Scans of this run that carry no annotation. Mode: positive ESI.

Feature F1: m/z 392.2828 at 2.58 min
121.0416   173
133.1002   142
136.9366   155
149.0252   999
171.0173   162
173.1320   162
188.0780   115
234.9220   171
255.9250   126
297.1642   120
313.1254   168
315.3313   120
380.8624   111
389.0840   124

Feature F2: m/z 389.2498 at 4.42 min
60.9139   150
146.9929   138
149.0252   715
150.1464   166
152.9016   134
178.1323   131
194.8611   138
199.0681   129
205.1328   500
206.1332   136
251.1210   131
352.8275   136
387.2755   217
389.2511   999

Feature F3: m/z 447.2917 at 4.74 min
147.0639   141
149.0206   146
149.0642   190
187.0763   173
197.0145   136
205.1348   129
238.7706   149
247.1735   144
248.8295   171
294.9651   149
335.9404   134
343.8820   132
359.2746   171
447.2898   999

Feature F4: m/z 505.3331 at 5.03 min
139.0736   137
149.0183   123
164.9888   118
189.0720   125
202.8920   123
253.0714   125
287.1487   128
331.9884   172
354.9663   160
355.2173   133
375.2126   155
415.0171   142
477.7620   157
505.3326   999

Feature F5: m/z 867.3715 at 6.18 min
184.0779   65
194.0237   46
316.7202   47
437.1852   129
438.2084   55
453.1675   999
453.2569   54
454.1692   508
455.1710   128
456.1963   46
456.2386   46
504.1151   50
544.1559   46
685.9220   47

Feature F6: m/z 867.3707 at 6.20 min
437.1963   58
438.1941   46
453.1668   999
454.1688   260
455.1715   101
456.1911   62

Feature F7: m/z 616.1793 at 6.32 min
107.0074   145
178.0661   152
209.1118   160
240.1721   150
350.1407   171
419.0526   167
525.6486   154
555.1733   190
557.1602   638
558.1824   152
599.1788   145
601.9994   145
614.1805   314
616.1729   999

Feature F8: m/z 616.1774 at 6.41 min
495.8131   13
555.1664   25
556.1787   18
557.1637   243
557.2458   15
558.1648   69
558.2548   25
559.1618   32
601.1791   18
609.4891   13
609.6511   14
614.1813   88
614.5248   14
616.1762   999

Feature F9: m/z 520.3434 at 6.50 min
82.9400   49
88.0583   49
124.1143   50
125.0005   68
162.9503   52
168.7897   50
184.0744   999
185.0750   109
259.1767   52
263.2666   52
337.1078   142
337.2745   95
359.1816   54
359.2231   49

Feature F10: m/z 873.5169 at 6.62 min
301.2144   42
335.1516   139
353.1598   194
353.2000   44
539.2726   104
595.3318   999
595.4059   50
596.3309   602
596.4449   75
597.3350   113
599.3159   74
613.3403   166
614.3563   40
616.1619   41

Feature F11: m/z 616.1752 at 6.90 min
124.9991   70
184.0678   77
267.7972   79
270.1216   68
289.1753   88
336.9430   65
337.2350   72
447.1707   70
495.3921   80
557.1673   442
558.1624   272
600.4238   71
614.1830   135
616.1738   999

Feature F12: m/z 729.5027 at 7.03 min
236.2679   98
247.2112   104
317.2018   91
335.2961   93
339.1948   117
339.2919   90
376.2461   999
377.2485   155
379.2126   244
381.2045   91
387.2596   91
393.1574   138
477.0930   93
502.3098   95

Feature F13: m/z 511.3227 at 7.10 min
104.1099   173
116.9887   80
124.9998   134
140.0715   86
142.9492   78
184.0707   79
248.8827   86
249.1619   75
265.1267   79
267.1552   999
268.1576   185
291.1544   143
310.7873   89
509.3826   98

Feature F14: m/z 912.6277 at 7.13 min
118.0975   192
250.8092   139
323.2777   192
371.1613   150
453.1645   124
470.3051   142
475.1240   134
543.3224   173
615.4812   213
669.3492   155
776.5898   124
799.0971   155
869.0344   134
912.6336   999

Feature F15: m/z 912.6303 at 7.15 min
117.0933   352
177.1463   352
184.0676   233
204.0797   290
257.1826   305
283.0176   266
292.8349   252
371.1637   243
396.7160   285
422.7870   271
528.2114   224
643.9510   233
812.8310   276
912.6259   999

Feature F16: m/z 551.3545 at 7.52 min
81.0729   132
104.1091   134
123.0751   139
123.1126   130
146.8661   132
184.0740   174
196.0999   152
284.1061   143
290.0623   143
304.9761   147
362.0374   156
433.3936   150
465.2356   145
551.3558   999

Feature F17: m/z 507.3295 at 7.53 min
109.1046   106
120.8691   107
183.0312   107
213.1146   100
231.1324   93
275.2789   112
283.1308   98
296.1889   100
297.0688   101
317.2338   98
318.0380   106
381.2123   100
421.2646   119
507.3294   999

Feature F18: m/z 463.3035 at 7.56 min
124.0455   84
156.0771   88
167.0200   98
181.1243   83
189.0230   83
250.1456   71
265.1760   82
267.2094   70
269.1822   74
311.0089   89
345.2506   97
370.8822   89
382.9730   71
463.3024   999

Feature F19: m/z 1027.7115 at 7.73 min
72.0939   145
81.0731   143
117.0984   143
119.0966   150
158.1267   169
175.1324   302
233.1770   157
292.2131   150
340.1288   150
421.2602   181
448.2602   204
459.1630   155
575.3672   164
1027.7120   999

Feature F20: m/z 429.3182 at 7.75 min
124.0893   30
139.1342   40
153.0585   35
153.1372   33
163.1221   35
217.9672   31
219.1221   33
324.3277   68
346.0339   31
373.2273   54
417.0473   31
418.1197   31
427.2180   34
429.3182   999

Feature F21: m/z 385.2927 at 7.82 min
107.0749   28
124.8722   22
152.0650   23
161.1200   24
173.0952   28
191.1077   24
203.0614   24
205.0918   31
209.1166   38
324.3264   216
325.2168   24
325.3311   44
326.3293   25
385.2923   999

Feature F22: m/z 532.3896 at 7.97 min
87.0475   441
108.0862   999
117.0928   466
137.1029   502
143.0159   477
157.1235   720
267.1957   689
321.8667   360
329.2097   492
362.2471   411
376.2459   411
384.2564   350
426.3257   355
532.3900   836

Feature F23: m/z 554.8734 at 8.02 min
87.0463   228
117.0929   433
175.1368   390
186.1272   328
308.1457   313
389.2559   561
447.2887   287
469.3391   245
505.3345   359
529.3534   270
552.3231   290
552.3535   350
553.2951   364
554.8740   999

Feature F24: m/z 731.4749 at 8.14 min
217.9298   95
235.1664   99
245.1654   111
358.1797   95
377.2295   999
378.2343   258
379.2452   104
380.2468   134
388.2467   157
402.7341   98
633.4551   111
634.4543   113
669.4113   96
688.9725   114

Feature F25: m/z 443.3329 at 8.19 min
82.0747   88
119.0877   85
151.0779   77
152.1205   77
201.1201   83
262.1506   88
263.2396   91
334.8951   77
343.1300   103
377.2243   125
411.1900   85
437.4837   94
438.8693   74
443.3324   999

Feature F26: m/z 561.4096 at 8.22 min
79.0670   464
87.0428   358
108.0878   929
115.0778   616
117.0929   439
157.1211   520
204.1597   439
233.1720   479
270.7169   439
345.2107   717
367.2196   353
501.3297   999
502.3356   585
558.3774   565

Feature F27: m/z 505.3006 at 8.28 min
105.0665   83
110.0363   85
121.9463   106
133.1024   85
140.0501   89
207.0836   86
219.1750   85
231.1469   87
257.0931   86
349.1915   83
378.3948   87
417.3314   85
503.3673   136
505.3063   999

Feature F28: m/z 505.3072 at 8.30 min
148.0802   145
170.0591   148
171.0716   165
179.0321   150
211.1451   152
249.1927   152
292.1906   174
307.1562   199
313.1143   134
376.2670   154
390.8969   143
449.3244   185
500.4431   143
505.3123   999

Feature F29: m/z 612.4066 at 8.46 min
117.0956   210
186.1255   109
216.0906   121
279.1378   116
304.0714   116
308.1569   162
332.2093   179
389.2493   139
400.1568   111
447.2970   234
495.2883   119
505.3302   119
609.3550   138
612.4041   999

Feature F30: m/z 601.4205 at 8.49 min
99.0844   229
115.0756   203
117.0922   255
175.1328   999
186.1212   235
233.1758   358
234.1803   287
273.2055   162
331.2104   196
371.2356   153
445.2839   168
447.2917   270
505.3412   253
561.3666   300

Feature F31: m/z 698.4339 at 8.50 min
181.9700   138
198.8628   113
229.1566   130
251.1234   108
309.1790   130
360.2228   147
371.2216   150
407.2332   120
444.2786   116
577.3707   145
600.3061   109
638.4122   125
639.4260   118
698.4337   999

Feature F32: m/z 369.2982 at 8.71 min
95.0903   103
147.1195   101
184.0706   99
200.1098   90
206.9468   118
216.1432   92
266.2351   106
310.3147   89
323.3419   97
324.3268   941
325.3415   106
339.9567   97
367.1776   87
369.2976   999

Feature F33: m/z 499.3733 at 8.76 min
97.9911   132
135.1118   137
163.1102   184
179.0728   165
181.1226   790
193.1491   132
208.1351   494
234.1097   170
236.1276   999
237.1329   134
254.1361   188
328.2020   132
361.2845   128
497.3637   151

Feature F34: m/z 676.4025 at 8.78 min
119.0833   116
125.0654   111
174.0719   109
233.2003   110
243.1609   121
306.1696   190
311.1441   164
336.1873   99
448.2003   106
498.3254   104
556.3690   119
559.3228   94
616.3848   243
676.3995   999

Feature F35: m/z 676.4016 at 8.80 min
179.1413   164
214.0959   173
251.1327   177
260.1680   314
277.1578   207
279.1452   147
306.1708   557
309.1314   154
504.2598   222
504.3330   186
556.3565   141
616.3832   271
617.3740   237
676.3978   999

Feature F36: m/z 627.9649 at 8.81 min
108.0845   280
115.0783   291
117.0932   999
175.1312   752
186.1242   275
233.1722   520
244.1645   254
291.2138   254
389.2497   363
447.2891   448
483.3545   243
503.3306   210
505.3452   404
563.3751   234

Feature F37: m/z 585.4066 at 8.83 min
205.1189   248
234.1495   444
234.1839   242
242.1035   353
244.1397   287
260.1316   272
262.1401   355
280.1559   999
281.1392   242
281.1580   252
354.2294   592
355.2311   239
414.2421   235
421.2552   795

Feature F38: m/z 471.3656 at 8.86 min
184.0678   126
184.8859   128
187.1823   144
211.0301   118
219.1665   114
243.1398   120
251.0702   110
266.1830   112
279.8886   116
307.1187   126
331.1410   116
418.3032   142
435.4617   110
471.3655   999

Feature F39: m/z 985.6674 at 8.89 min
87.0575   53
283.0842   58
302.8667   57
431.1716   54
502.3156   182
504.3317   999
505.3304   518
506.3338   208
589.3605   55
589.3997   56
590.3656   309
591.3610   78
592.3742   57
604.3898   62

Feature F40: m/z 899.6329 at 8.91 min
103.0411   76
171.1397   87
207.8543   93
416.2610   79
421.2808   75
445.2965   88
502.3168   282
504.2762   77
504.3306   999
505.3309   452
506.3232   88
507.3354   100
562.3062   101
591.3617   84

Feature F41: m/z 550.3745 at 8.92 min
87.0456   289
189.1262   242
217.1235   457
235.1291   242
258.1509   356
259.1506   356
276.1611   999
277.1642   298
322.1721   368
378.2289   460
392.2401   220
434.2880   242
438.2433   272
550.3787   758

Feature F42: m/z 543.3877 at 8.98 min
150.0951   99
155.0127   104
165.0933   145
186.9132   92
193.0878   101
220.1388   101
225.0737   118
232.1306   101
264.1207   163
265.1277   90
310.2620   90
411.3398   93
498.0682   90
543.3852   999

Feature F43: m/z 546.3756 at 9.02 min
207.0646   85
225.0746   251
258.1504   234
276.1626   210
322.1225   136
322.1606   108
336.1830   106
378.2319   105
434.2513   359
435.2449   172
438.2534   89
489.3172   87
491.2503   79
546.3745   999

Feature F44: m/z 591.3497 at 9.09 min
161.1023   163
190.1221   225
193.0554   163
235.1333   252
246.1583   147
263.1260   219
277.1512   152
278.0653   147
281.1363   760
322.1610   212
391.2744   158
532.3360   230
589.3982   270
591.3517   999

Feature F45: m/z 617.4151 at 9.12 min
111.0397   154
157.0909   168
191.0749   148
333.1404   163
364.1398   168
393.1764   146
396.2793   194
424.2965   152
478.3651   183
555.3975   196
557.3894   256
558.1743   157
558.3939   157
617.4156   999

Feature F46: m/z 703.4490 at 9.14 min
109.1003   158
283.1138   220
337.1770   274
450.2994   167
504.3385   162
531.2940   153
565.2653   235
621.4489   231
622.4443   336
643.4333   999
644.4288   331
670.9590   165
701.5595   213
703.4496   876

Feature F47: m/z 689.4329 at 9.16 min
203.8240   100
267.1314   141
277.1534   91
300.1576   122
301.1646   90
379.2160   174
407.2849   100
517.2776   94
608.4235   151
629.4133   340
630.4166   100
631.4078   133
686.4144   106
689.4336   999

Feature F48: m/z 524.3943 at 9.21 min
108.0523   204
135.0199   209
150.0935   515
163.1132   296
168.1017   280
192.1398   547
236.1329   298
262.1061   228
264.1241   999
264.1705   191
264.2667   269
265.1274   209
269.2601   196
521.3433   282

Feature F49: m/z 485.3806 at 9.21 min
93.0764   77
110.1014   68
131.0786   80
140.0646   69
153.0023   73
156.0887   76
179.0673   65
231.2109   64
255.1373   65
324.3650   78
345.2328   75
353.8959   92
444.1330   68
485.3839   999

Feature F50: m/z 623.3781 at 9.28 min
193.0916   238
234.1493   126
237.0779   198
239.0939   151
240.0875   104
298.1658   100
308.1425   104
313.1731   163
340.1728   111
391.2574   147
409.2812   111
421.2545   124
621.3569   114
623.3788   999

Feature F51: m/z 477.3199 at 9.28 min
97.1003   196
103.9128   193
158.1195   199
159.0830   337
185.0971   357
186.1072   222
191.1194   199
308.1058   250
365.1921   324
383.8018   215
474.3619   209
475.2151   218
475.3080   421
477.3241   999

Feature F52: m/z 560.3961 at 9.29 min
147.0015   165
193.0891   157
195.0971   150
211.0940   155
211.2558   157
239.0938   395
286.1831   148
289.1396   150
307.2167   153
336.1450   146
345.2153   341
449.2715   228
482.3397   162
560.3902   999

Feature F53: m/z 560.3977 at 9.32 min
108.0585   338
213.0796   333
239.0889   532
243.1553   306
300.2289   311
320.1469   360
321.1079   371
337.1475   322
345.2127   360
445.5287   311
448.2722   999
449.2540   322
451.2265   473
503.3301   424

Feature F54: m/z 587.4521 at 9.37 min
109.1006   63
197.1824   72
266.1059   99
268.1136   65
284.1228   75
326.1186   68
371.1810   86
419.3011   68
448.3413   66
459.4027   87
478.2495   91
519.4056   65
585.4495   112
587.4507   999

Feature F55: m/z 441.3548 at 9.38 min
95.0546   142
108.0877   105
136.0222   111
157.0491   117
157.0965   115
162.1012   100
164.0890   107
209.1291   123
215.1307   137
285.2189   119
328.1912   115
404.0120   121
439.2917   103
441.3560   999

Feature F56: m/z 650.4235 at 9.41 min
284.1531   322
326.1571   237
334.1668   250
344.1709   252
396.2687   200
438.2774   192
456.2932   298
568.4171   566
569.4177   390
590.4029   951
591.4102   368
592.4139   172
647.3792   276
650.4257   999

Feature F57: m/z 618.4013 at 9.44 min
211.0966   999
212.0984   239
230.1188   265
250.1506   228
266.1369   216
276.1199   404
280.1578   242
293.1738   410
294.1347   233
334.1208   219
335.2244   225
404.2462   219
615.4435   219
618.4077   711

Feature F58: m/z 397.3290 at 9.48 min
117.9604   73
123.1150   72
137.0950   100
137.1369   93
143.0111   118
172.0067   90
208.1208   73
270.1511   83
279.2273   108
282.2816   73
296.2932   77
354.4232   80
379.2003   73
397.3262   999

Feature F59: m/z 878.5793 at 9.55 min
415.1768   480
471.2394   851
472.2423   344
527.3013   999
528.3046   255
551.3591   224
563.2240   204
581.2369   398
582.2446   337
637.3057   397
676.3510   188
693.3633   310
731.4131   292
749.4211   225

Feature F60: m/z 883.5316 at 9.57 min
278.1459   65
415.1719   107
471.2353   86
472.2463   76
527.2985   75
528.2969   70
546.3666   96
551.3538   111
552.3571   78
564.2440   59
581.2228   59
582.2383   77
881.1748   86
883.5348   999

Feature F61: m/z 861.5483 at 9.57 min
415.1761   621
416.1760   285
471.2379   716
472.2410   137
527.3027   999
528.3049   211
563.2227   214
581.2379   419
582.2396   166
632.3995   133
637.2979   247
676.3533   128
731.4122   333
843.5363   127

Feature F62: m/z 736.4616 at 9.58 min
184.0702   374
315.1510   248
336.1866   383
440.2453   396
441.2650   284
483.3112   287
594.4327   358
595.4426   370
654.4545   400
655.4667   274
676.4359   258
677.4333   268
734.4830   293
736.4570   999

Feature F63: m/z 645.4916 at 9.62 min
133.0845   102
221.0861   79
241.1111   120
249.0793   210
250.0764   81
267.0859   103
284.1471   71
285.1347   71
286.0955   66
323.1635   110
326.1686   77
456.2924   120
568.4213   97
645.4897   999

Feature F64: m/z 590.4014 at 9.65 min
186.1203   82
199.1321   75
221.1927   69
240.1361   70
278.1717   102
309.3228   85
310.3054   88
311.2849   91
327.3391   109
419.2263   75
422.2150   81
478.2756   403
479.2720   119
590.4017   999

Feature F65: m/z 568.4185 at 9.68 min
127.0384   518
200.1288   999
207.0609   538
219.1791   481
253.0765   522
256.1896   932
266.1421   507
311.2911   594
322.1982   512
326.1619   856
340.2042   533
342.2193   512
565.3663   886
566.3740   594

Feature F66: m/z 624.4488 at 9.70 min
188.1397   90
207.1386   441
216.1422   94
234.1506   744
235.1500   146
262.1444   444
266.1393   156
280.1547   999
281.1581   291
282.1608   103
284.1397   120
345.1794   122
463.3027   234
622.4317   96

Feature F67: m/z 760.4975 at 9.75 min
135.0385   147
184.0758   862
367.3205   279
367.3609   171
477.3133   160
558.3779   178
588.3564   139
648.3649   153
697.4643   140
700.4712   140
757.5048   248
758.0203   217
758.4830   334
760.4958   999

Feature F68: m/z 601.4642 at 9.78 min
108.0936   38
193.1194   33
203.1043   34
208.1377   35
236.1235   62
253.1123   36
254.1403   76
263.1400   36
342.2658   34
421.3256   36
466.1410   37
548.3702   36
585.3087   34
601.4647   999

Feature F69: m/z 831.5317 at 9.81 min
209.1718   188
222.1105   180
279.1576   182
285.2115   180
477.3087   420
478.3234   185
558.3771   198
560.3954   349
561.3886   204
711.4842   188
749.5322   251
771.5172   370
772.5854   182
831.5336   999

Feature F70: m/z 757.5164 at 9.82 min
117.0917   330
157.1080   258
175.1320   262
186.1228   460
215.1460   348
233.1757   387
244.1682   515
273.1819   309
360.2451   374
367.3186   423
389.2479   326
466.3357   253
755.5361   362
757.5165   999

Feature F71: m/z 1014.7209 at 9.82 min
477.3198   154
478.3241   44
479.3313   41
558.3726   56
560.3919   999
561.3957   296
562.3986   125

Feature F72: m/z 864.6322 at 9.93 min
80.9522   45
413.2659   539
414.2705   129
415.2737   68
471.2220   50
472.3387   101
474.3557   999
475.3600   289
476.3578   63
477.3204   266
479.3329   50

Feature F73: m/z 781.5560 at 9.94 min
301.1464   66
389.3365   49
391.2808   845
392.2880   127
393.2965   138
413.2654   999
414.2681   364
414.3344   53
415.2719   81
779.4850   45

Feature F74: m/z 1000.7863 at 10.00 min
337.1049   171
338.0994   49
495.2752   49
551.3283   116
552.3293   53
607.3890   411
608.3903   167
609.3953   110
663.4525   999
663.5342   75
664.4545   534
665.4442   113
666.4737   47
685.4238   46

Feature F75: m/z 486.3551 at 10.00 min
107.0843   76
120.0528   73
123.0794   79
124.0495   72
163.0789   79
214.2734   74
262.1078   83
321.1216   69
370.0008   77
374.2304   427
375.2336   149
431.2195   74
483.3820   82
486.3562   999

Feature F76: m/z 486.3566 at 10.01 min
103.9897   105
107.0875   92
154.1206   99
209.0885   96
253.1219   96
262.1064   305
262.1543   98
344.2657   114
374.2307   422
374.3080   102
375.2385   142
396.2535   92
483.3718   139
486.3540   999

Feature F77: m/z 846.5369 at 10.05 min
137.1069   161
184.0772   233
184.1302   163
185.0790   146
244.8481   155
309.1339   163
347.1639   150
363.1781   218
785.5317   157
786.5078   152
786.5530   183
789.5178   181
844.5408   222
846.5362   999

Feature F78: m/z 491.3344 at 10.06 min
161.1306   123
167.0737   176
216.8833   127
237.2130   129
250.1076   114
267.0791   123
320.1685   134
379.2117   551
379.7195   116
414.3249   132
429.1304   120
456.3521   116
489.7852   154
491.3349   999

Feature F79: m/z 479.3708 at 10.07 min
142.0477   152
156.0242   146
168.9960   139
175.0496   157
197.1177   212
198.1155   141
208.0665   121
219.2168   126
236.0536   284
237.1158   165
292.1247   479
293.1179   148
431.3569   123
479.3720   999

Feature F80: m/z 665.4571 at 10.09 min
175.1332   91
308.1571   82
495.2637   311
496.2793   160
551.3275   758
552.3296   328
553.3344   115
607.3887   999
608.3958   474
609.4005   151
610.3979   104
662.4557   233
663.4523   896
665.4561   181

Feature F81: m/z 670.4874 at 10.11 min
182.0790   342
211.0577   494
212.0627   380
228.0869   539
251.0856   267
284.1512   510
302.1566   254
309.2748   277
312.2187   290
340.2157   331
452.3377   295
498.3398   274
610.4675   999
611.4609   336

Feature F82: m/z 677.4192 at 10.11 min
195.1040   267
221.0856   193
237.0737   299
239.0921   461
495.2619   428
551.3230   999
552.3280   175
567.3151   178
607.3894   877
663.4512   355
664.4512   203
674.4576   521
675.4548   398
677.4220   847

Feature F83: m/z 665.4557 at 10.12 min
175.1280   78
190.9033   82
200.1253   74
496.2639   72
551.3242   619
552.3295   278
604.4283   85
607.3880   999
608.3911   502
609.3967   168
662.4554   173
662.5400   74
663.4535   885
665.4547   175

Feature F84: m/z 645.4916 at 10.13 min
127.1150   78
198.0821   104
228.1354   75
235.1298   77
237.1214   89
255.0233   89
279.1480   78
282.1418   77
364.2205   72
394.2582   79
563.5001   75
571.7881   98
643.4553   75
645.4929   999

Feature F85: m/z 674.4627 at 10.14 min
135.8644   107
195.1012   129
209.0811   132
217.0871   153
221.0778   161
237.0777   129
239.0911   381
255.0879   130
257.1043   196
281.0810   113
309.0968   128
313.1664   291
672.4440   176
674.4622   999

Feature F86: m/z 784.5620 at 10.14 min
117.0896   511
124.0881   907
125.0753   500
157.1040   461
186.1240   511
215.1465   669
244.1652   999
273.1851   388
311.1127   392
447.2934   453
621.4166   469
781.5524   384
782.5714   880
784.5685   665

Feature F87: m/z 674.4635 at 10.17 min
175.1312   91
189.1240   80
193.0862   96
219.0656   81
237.0769   361
239.0921   292
311.1534   143
483.3049   82
505.0001   83
562.3334   144
563.3891   95
611.4736   84
672.4399   219
674.4583   999

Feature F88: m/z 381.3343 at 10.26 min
95.0871   109
135.1190   130
139.1155   105
235.2389   65
265.2657   84
292.1380   112
295.0877   76
350.3367   74
363.3209   82
381.3339   999

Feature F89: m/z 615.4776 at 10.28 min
98.9204   133
135.0128   106
177.0924   243
193.0495   167
197.0829   129
269.1390   111
286.1860   143
304.1996   120
309.2073   205
345.2168   274
346.2182   196
373.2185   230
441.3322   132
615.4767   999

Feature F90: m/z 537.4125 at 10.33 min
109.1044   79
113.1316   75
148.8676   83
152.1035   92
209.1313   79
255.1589   188
281.3055   87
282.2798   203
283.2879   131
321.7920   76
514.5903   83
519.4220   75
534.4304   146
537.4134   999

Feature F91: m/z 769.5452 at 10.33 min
286.1479   319
288.1636   184
306.1679   331
332.1495   356
334.1661   967
335.1696   396
352.1770   999
390.2269   186
408.2389   655
409.2430   320
430.2913   181
605.3961   281
712.4818   244
714.5045   341

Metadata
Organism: Mus musculus
MS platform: maXis
Method: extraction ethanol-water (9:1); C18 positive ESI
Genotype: specific pathogen free
Health: healthy
Sex: female
Extract: ethanol-water (9:1)
Data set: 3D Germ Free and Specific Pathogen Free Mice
